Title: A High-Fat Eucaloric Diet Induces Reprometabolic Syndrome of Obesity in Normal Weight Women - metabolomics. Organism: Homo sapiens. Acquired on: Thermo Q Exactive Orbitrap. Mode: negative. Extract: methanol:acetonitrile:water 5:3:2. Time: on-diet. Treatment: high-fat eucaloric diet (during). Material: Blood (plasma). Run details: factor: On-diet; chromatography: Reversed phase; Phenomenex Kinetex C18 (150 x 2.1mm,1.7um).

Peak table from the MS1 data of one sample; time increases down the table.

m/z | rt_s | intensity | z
719.095 | 32 | 1.9e5 | -
170.832 | 32 | 1.8e5 | -
420.928 | 32 | 1.8e5 | -
207.014 | 32 | 1.6e5 | -
545.105 | 32 | 1.5e5 | -
462.069 | 32 | 1.5e5 | -
404.951 | 32 | 1.5e5 | -
168.835 | 32 | 1.3e5 | -
438.932 | 32 | 1.3e5 | -
321.042 | 32 | 9.2e4 | -
213.051 | 32 | 8.6e4 | -
163.024 | 32 | 7.8e4 | -
123.979 | 32 | 7.6e4 | -
290.100 | 32 | 7.3e4 | -
111.019 | 32 | 3.0e5 | -
378.019 | 32 | 2.7e5 | -
365.993 | 32 | 1.8e5 | -
357.083 | 32 | 1.6e5 | -
775.017 | 32 | 9.5e4 | -
455.893 | 32 | 9.4e4 | -
367.005 | 32 | 8.1e4 | -
107.984 | 32 | 7.4e4 | -
386.990 | 32 | 6.8e4 | -
411.031 | 33 | 3.5e5 | -
176.935 | 33 | 1.8e5 | -
446.975 | 33 | 1.8e5 | -
772.009 | 33 | 1.4e5 | -
190.038 | 33 | 9.5e4 | -
166.061 | 33 | 8.8e4 | -
208.867 | 33 | 3.7e5 | -
194.946 | 33 | 3.1e5 | -
185.950 | 33 | 2.5e5 | -
441.973 | 33 | 2.0e5 | -
710.010 | 33 | 1.9e5 | -
152.046 | 33 | 1.6e5 | -
98.972 | 33 | 1.4e5 | -
453.896 | 33 | 1.4e5 | -
727.982 | 33 | 1.2e5 | -
268.871 | 33 | 9.9e4 | -
692.006 | 33 | 9.4e4 | -
